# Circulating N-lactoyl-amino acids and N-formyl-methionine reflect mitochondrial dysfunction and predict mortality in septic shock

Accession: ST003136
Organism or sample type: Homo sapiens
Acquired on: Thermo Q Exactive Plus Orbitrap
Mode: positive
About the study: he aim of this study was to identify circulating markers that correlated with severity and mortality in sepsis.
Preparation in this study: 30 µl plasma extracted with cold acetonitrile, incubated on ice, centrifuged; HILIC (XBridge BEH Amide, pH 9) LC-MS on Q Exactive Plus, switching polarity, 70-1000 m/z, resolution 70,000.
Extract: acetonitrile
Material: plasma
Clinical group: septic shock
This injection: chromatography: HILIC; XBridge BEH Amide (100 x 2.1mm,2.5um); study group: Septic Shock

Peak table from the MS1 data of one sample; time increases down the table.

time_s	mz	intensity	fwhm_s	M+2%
487	88.076	6.1e5	91	-
487	213.075	1.1e5	13	-
487	123.594	6.3e4	5	-
487	129.113	5.4e4	14	-
487	148.108	3.6e4	9	-
487	87.079	3.1e4	16	-
488	191.139	5.8e5	13	-
488	114.091	5.0e5	166	-
488	158.092	4.2e5	15	-
488	128.071	3.5e5	5	-
488	112.087	2.1e5	14	-
488	85.076	1.2e5	27	-
488	252.134	9.5e4	10	-
488	349.230	8.4e4	10	-
488	146.092	8.3e4	14	-
488	157.108	8.1e4	19	-
488	99.067	7.4e4	354	-
488	218.150	4.2e4	17	-
488	485.143	4.2e4	17	-
488	333.017	4.0e4	18	-
488	173.103	3.8e4	16	-
488	758.568	3.8e4	14	-
488	295.077	3.7e4	13	-
488	253.096	3.7e4	16	-
488	116.082	3.6e4	11	-
488	87.046	3.5e4	31	-
488	73.063	3.1e4	20	-
489	70.065	3.7e5	18	-
489	289.053	1.4e5	18	-
489	311.035	1.2e5	19	-
489	113.107	1.1e5	11	-
489	231.069	8.8e4	18	-
489	205.092	8.4e4	10	-
489	159.610	7.9e4	8	-
489	477.150	4.6e4	18	-
489	536.078	4.2e4	23	-
489	247.043	3.1e4	13	-
490	80.049	4.3e5	14	-
490	175.125	3.8e5	13	-
490	177.061	1.8e5	27	-
490	183.110	1.2e5	9	-
490	359.164	1.2e5	10	-
490	185.069	1.1e5	14	-
490	207.051	1.1e5	17	-
490	85.065	7.8e4	18	-
490	175.134	7.2e4	14	-
490	171.053	6.2e4	17	-
490	143.118	5.4e4	22	-
490	74.024	5.4e4	16	-
490	345.148	5.4e4	11	-
490	142.086	4.7e4	18	-
490	134.094	4.5e4	30	-
490	463.161	3.6e4	14	-
490	499.132	3.2e4	18	-
490	193.035	3.1e4	15	-
490	527.131	3.0e4	8	-
492	148.116	8.4e5	18	-
492	117.074	3.5e5	40	-
492	129.102	3.2e5	19	-
492	98.096	2.3e5	11	8
492	155.079	1.8e5	29	-
492	273.080	1.2e5	19	-
492	97.076	1.1e5	56	-
492	117.102	8.3e4	19	-
492	514.096	7.3e4	24	-
492	492.114	6.4e4	20	-
492	297.041	5.2e4	19	-
492	162.125	4.9e4	10	-
492	112.076	4.9e4	59	-
492	505.149	3.7e4	10	-
492	141.139	3.4e4	11	-
492	479.122	3.4e4	9	-
492	82.065	3.3e4	24	-
492	172.152	3.0e4	82	-
493	128.071	5.2e5	6	-
493	99.092	3.5e5	17	-
493	144.138	7.2e4	13	-
493	133.092	4.1e4	24	-
493	337.182	3.0e4	6	-
494	260.197	1.4e5	11	-
494	190.157	6.6e4	9	-
494	101.107	3.9e4	22	-
495	179.128	2.5e5	13	-
495	357.249	1.8e5	13	-
498	128.071	3.4e5	16	-
498	144.102	2.2e5	18	-
499	209.129	3.5e4	9	-
501	134.101	3.1e5	39	-
501	116.075	4.6e4	35	-
501	126.091	3.9e4	21	-
501	118.075	3.1e4	27	-
502	142.948	5.3e5	18	-
504	110.071	2.5e5	163	-
504	185.129	4.3e4	13	-
504	369.250	3.4e4	9	-
506	175.144	3.5e5	4	-
506	163.108	6.5e4	39	-
514	130.123	5.6e4	13	-
515	114.066	3.2e5	34	-
515	176.141	5.7e4	12	-
515	197.126	3.6e4	12	-
516	158.922	7.5e4	307	-
518	309.165	5.1e4	44	-
524	128.954	8.0e5	8	-
524	132.077	8.3e4	14	-
528	325.160	4.8e4	26	-
529	128.953	7.4e5	5	-
531	298.187	2.5e5	16	-
532	565.927	3.1e4	76	-
532	467.950	3.0e4	66	-
534	132.077	7.3e4	16	-
534	348.014	5.3e4	62	-
540	368.994	9.8e4	60	-
541	324.001	7.4e4	68	-
542	159.149	2.5e5	27	-
543	367.991	7.8e5	66	-
543	177.087	2.8e5	271	-
543	344.014	1.6e5	66	-
543	302.019	1.2e5	69	-
543	487.950	1.2e5	79	-
543	383.965	1.1e5	66	-
543	734.975	4.2e4	52	-
545	389.973	4.0e5	73	-
545	331.054	2.5e5	73	-
545	465.968	1.5e5	66	-
545	405.947	1.0e5	79	-
545	443.986	1.0e5	68	-
545	471.976	7.2e4	70	-
545	712.993	5.9e4	40	-
545	365.996	5.1e4	62	-
545	363.036	4.6e4	61	-
545	445.968	3.8e4	73	-
545	708.038	3.5e4	35	-
546	509.932	5.8e4	79	-
551	132.077	6.1e4	8	-
551	315.065	6.1e4	66	-
551	236.096	5.3e4	72	-
551	390.976	4.6e4	68	-
559	128.953	6.8e5	18	-
559	346.018	4.3e4	71	-
575	156.077	8.0e5	91	-
575	103.123	4.6e4	48	-
581	132.077	5.5e4	82	-
594	154.061	3.0e4	17	-
601	142.948	6.1e5	102	-
609	128.953	7.7e5	148	-
609	175.119	6.1e5	7	-
610	339.038	1.2e5	190	-
611	124.938	3.2e4	259	-
617	142.948	6.1e5	30	-
617	175.119	5.7e5	66	-
617	114.066	2.5e5	79	-
617	154.061	3.2e4	28	-
631	236.899	5.0e4	203	-
641	142.948	6.2e5	9	-
641	107.967	4.7e4	136	-
642	220.925	2.4e5	240	-
642	154.061	3.4e4	17	-
648	116.071	4.5e5	205	-
648	114.091	4.2e5	65	-
648	261.088	3.0e4	53	-
667	242.907	7.6e4	255	-
670	142.948	6.2e5	50	-
691	298.903	4.3e4	268	-
693	300.892	6.9e4	209	-
695	340.884	4.4e4	191	-
699	114.066	2.1e5	13	-
701	142.948	5.8e5	26	-
708	114.066	2.0e5	19	-
725	142.948	4.8e5	9	-
725	114.066	1.9e5	7	-
727	188.176	8.2e4	56	-
740	114.091	3.9e5	77	-
740	114.066	2.0e5	16	-
750	114.066	1.8e5	9	-
765	114.066	1.8e5	26	-
781	84.044	4.1e5	127	-
786	114.066	1.8e5	16	-
787	203.053	1.2e5	114	-
793	118.086	9.0e5	12	-
793	209.073	4.2e4	95	-
798	144.066	8.0e4	421	-
803	210.061	4.0e4	83	-
805	119.086	1.8e5	135	-
805	114.066	1.8e5	18	-
805	137.132	4.4e4	111	-
806	118.050	9.5e4	120	-
806	145.050	4.1e4	94	-
806	239.106	3.3e4	115	-
808	79.021	3.6e4	137	-
810	85.028	5.0e4	99	-
811	214.032	1.0e5	45	-
811	224.965	7.6e4	65	-
812	88.058	1.9e5	127	-
812	180.087	9.2e4	122	-
812	368.999	7.5e4	148	-
812	168.998	5.9e4	59	-
812	132.075	4.2e4	127	-
812	170.081	3.3e4	182	-
814	84.044	4.8e5	32	-
